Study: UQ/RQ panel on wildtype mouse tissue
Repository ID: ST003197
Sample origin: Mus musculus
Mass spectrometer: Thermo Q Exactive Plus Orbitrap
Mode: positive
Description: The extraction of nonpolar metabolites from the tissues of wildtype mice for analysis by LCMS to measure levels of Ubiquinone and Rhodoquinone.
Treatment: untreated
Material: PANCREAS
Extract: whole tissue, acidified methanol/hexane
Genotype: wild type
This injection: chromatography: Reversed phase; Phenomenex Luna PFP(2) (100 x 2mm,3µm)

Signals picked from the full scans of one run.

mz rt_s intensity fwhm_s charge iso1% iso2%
806.491 104 6.8e4 8 - - -
925.511 105 7.0e4 13 - - -
852.504 105 7.4e4 16 1 59 -
828.505 105 7.4e4 15 - - -
776.558 115 5.6e5 101 - - -
777.561 118 2.9e5 98 - - -
767.541 120 1.2e5 150 - - -
745.558 122 1.6e6 105 - - -
603.533 122 3.0e5 125 - - -
746.561 122 4.3e5 101 - - -
744.555 123 3.5e6 104 - - -
604.536 129 1.3e5 107 - - -
747.569 132 8.9e4 91 - - -
735.577 150 2.0e5 8 1 27 -
774.531 165 8.1e4 100 - - -
758.607 194 6.4e4 162 - - -
716.567 194 8.0e4 6 1 41 -
700.575 227 8.3e4 7 1 59 -
790.564 233 4.9e5 7 - - -
802.520 235 1.1e5 8 1 57 -
810.599 235 4.7e5 13 1 53 -
804.550 235 4.4e5 13 1 51 -
828.548 235 2.6e5 10 1 55 24
629.545 235 1.5e5 209 - - -
774.549 235 6.1e4 13 - - -
840.570 236 1.8e5 208 1 47 -
605.548 236 1.2e5 196 1 46 10
836.543 237 1.5e6 198 1 52 16
703.549 237 2.3e5 24 - - -
747.591 237 8.0e4 8 - - -
731.606 237 6.3e4 15 - - -
885.547 237 6.3e4 20 1 52 -
780.555 237 1.5e6 15 1 51 -
761.589 237 5.0e5 15 - - -
752.559 238 1.5e6 22 1 48 17
756.554 238 7.4e5 14 1 46 -
762.503 238 4.2e5 4 1 50 -
788.618 239 5.1e6 15 1 49 12
770.569 239 1.7e6 19 1 46 13
734.570 239 4.8e5 15 1 43 -
702.544 239 4.6e5 24 - - -
816.651 239 3.9e5 14 1 51 -
778.573 239 2.6e5 18 1 52 -
704.556 239 9.8e4 17 - - -
707.539 239 6.1e4 14 - - -
736.591 239 5.4e4 12 - - -
630.552 239 5.4e4 16 - - -
806.568 239 3.9e6 13 1 51 -
762.604 239 1.3e6 12 1 44 13
760.586 239 1.1e6 15 - - -
814.645 239 2.2e5 14 1 50 -
759.589 239 7.4e4 16 - - -
884.540 239 6.9e4 16 - - -
733.561 239 6.5e4 15 - - -
728.559 240 4.6e5 18 1 49 29
794.568 240 3.2e5 18 1 52 -
758.573 240 2.0e5 17 - - -
786.606 240 1.8e5 15 1 48 -
834.600 240 1.2e5 12 - - -
842.676 240 1.1e5 13 1 57 -
751.546 240 8.2e4 17 - - -
822.607 240 7.6e4 14 1 57 -
688.496 240 7.4e4 9 1 41 -
755.568 240 7.0e4 17 - - -
832.584 240 3.8e5 12 1 53 -
764.547 240 1.7e5 13 1 61 -
706.532 240 1.3e5 23 - - -
732.553 241 1.5e5 14 - - -
782.330 241 5.6e4 10 - - -
782.569 242 9.5e6 12 1 48 14
808.577 242 8.1e5 13 1 31 -
782.869 242 6.3e4 11 1 45 -
738.506 242 8.6e5 7 1 46 18
720.482 242 1.1e5 4 1 46 -
928.774 242 9.6e4 12 1 54 17
782.270 242 6.4e4 11 1 47 -
746.522 243 4.7e5 3 - - -
796.581 243 1.5e5 14 1 45 -
747.505 243 2.2e5 6 1 54 -
722.507 244 9.1e4 18 1 48 -
678.480 245 7.9e4 15 1 44 -
628.195 245 6.9e5 2 1 56 41
714.507 245 2.0e5 7 1 45 -
634.451 245 8.2e4 18 - - -
716.532 245 7.9e4 15 - - -
644.499 245 6.6e4 23 - - -
696.495 245 5.7e4 7 - - -
813.512 246 8.7e4 4 - - -
635.462 247 5.5e4 9 1 28 -
790.646 248 6.2e5 2 1 43 10
628.590 248 1.8e5 2 - - -
610.624 248 7.2e4 14 1 47 -
672.522 249 8.6e4 15 1 46 -
716.548 250 6.2e4 9 - - -
686.537 250 5.7e4 9 1 57 -
628.498 250 7.8e4 12 - - -
664.458 251 1.3e5 35 - - -
642.511 251 6.9e4 15 - - -
700.550 251 5.9e4 15 - - -
817.461 251 5.6e4 8 - - -
632.486 253 1.4e5 12 1 39 -
934.566 253 8.5e4 6 - - -
856.520 253 7.3e4 10 1 65 -
619.458 253 5.8e4 12 2 61 -
603.455 253 1.1e5 13 1 35 -
648.483 253 7.0e4 14 2 77 -
661.507 254 1.8e5 12 2 77 -
620.437 254 9.5e4 33 - - -
677.501 254 7.8e4 12 2 66 -
603.966 254 7.2e4 14 1 22 13
702.215 255 6.0e5 2 1 69 55
632.987 255 1.1e5 12 - - -
736.045 255 5.7e4 10 2 91 -
690.527 255 1.9e5 10 2 75 -
793.577 255 6.1e4 9 2 66 -
962.630 256 1.1e5 4 1 68 -
720.550 256 9.4e4 10 - - -
844.691 257 3.3e5 3 1 51 16
866.673 257 1.2e5 5 1 59 -
682.643 257 1.1e5 3 - - -
662.511 257 7.4e4 12 - - -
840.666 258 9.1e4 5 1 58 36
656.620 258 6.6e4 4 1 42 -
818.680 259 1.4e5 7 1 63 -
665.460 259 5.6e4 33 - - -
778.599 259 1.1e5 4 - - -
642.370 259 7.6e4 14 - - -
748.567 260 1.7e5 9 2 85 -
719.549 261 1.7e5 10 2 90 -
776.234 261 4.4e5 2 1 73 57
679.450 261 1.8e5 2 - - -
777.589 261 1.4e5 8 2 84 -
806.592 261 1.3e5 5 1 59 -
835.632 261 7.9e4 6 2 96 -
696.473 261 7.0e4 2 - - -
807.112 262 9.9e4 7 1 26 -
832.698 263 6.8e4 5 - - -
864.650 264 5.7e4 7 2 95 -
817.465 266 9.1e4 14 - - -
861.477 266 5.5e4 19 - - -
630.621 267 5.9e4 14 1 28 -
850.253 270 3.1e5 3 1 81 71
610.620 270 9.2e4 4 - - -
798.652 270 6.8e4 3 - - -
680.615 270 6.6e4 8 1 41 -
799.653 270 6.5e4 4 - - -
824.664 270 5.7e4 6 1 70 -
888.637 271 2.3e5 4 1 56 19
712.468 271 1.5e5 2 - - -
713.461 271 9.9e4 2 - - -
672.539 271 9.4e4 6 - - -
954.769 271 8.5e4 2 1 70 40
730.558 271 6.9e4 6 - - -
803.603 271 6.9e4 5 - - -
980.787 271 6.4e4 4 1 76 -
695.447 271 5.7e4 4 - - -
617.515 271 1.1e6 2 - - -
658.540 271 6.5e5 2 1 57 -
641.515 271 6.4e5 2 1 47 -
634.543 271 4.3e5 3 1 46 -
810.694 271 4.1e5 4 1 55 -
832.674 271 3.8e5 4 1 54 16
667.529 271 3.6e5 2 1 51 -
684.556 271 3.6e5 2 1 60 92
744.559 271 3.6e5 4 1 53 -
784.670 271 3.5e5 2 - - -
830.634 271 2.8e5 4 1 58 -
639.496 271 2.5e5 2 1 45 -
835.583 271 2.4e5 3 - - -
766.658 271 1.9e5 2 - - -
689.507 271 1.8e5 2 1 53 -
763.616 271 1.4e5 4 - - -
749.516 271 1.2e5 3 1 49 -
619.523 271 1.1e5 3 - - -
817.633 271 1.0e5 4 - - -
767.671 271 1.0e5 3 - - -
869.698 271 1.0e5 4 - - -
613.483 271 9.8e4 2 1 59 -
814.648 271 9.7e4 5 1 83 -
677.493 271 9.2e4 3 - - -
717.425 271 7.9e4 4 - - -
842.671 271 7.3e4 5 1 73 -
776.559 271 7.1e4 4 - - -
915.699 271 6.8e4 4 - - -
732.545 271 6.4e4 4 - - -
858.668 271 5.9e4 7 1 78 -
829.624 271 5.7e4 4 - - -
837.581 271 5.5e4 4 - - -
782.570 272 2.5e6 4 1 50 9
788.622 272 1.1e6 4 1 51 16
762.602 272 3.3e5 4 - - -
691.513 272 3.3e5 4 1 46 -
738.505 272 2.5e5 4 1 41 68
760.586 272 2.5e5 4 1 62 -
752.554 272 2.4e5 2 1 52 21
770.566 272 2.3e5 3 1 52 -
846.709 272 2.1e5 3 - - -
780.551 272 2.1e5 4 1 61 -
967.723 272 2.1e5 2 1 64 -
705.525 272 2.0e5 4 - - -
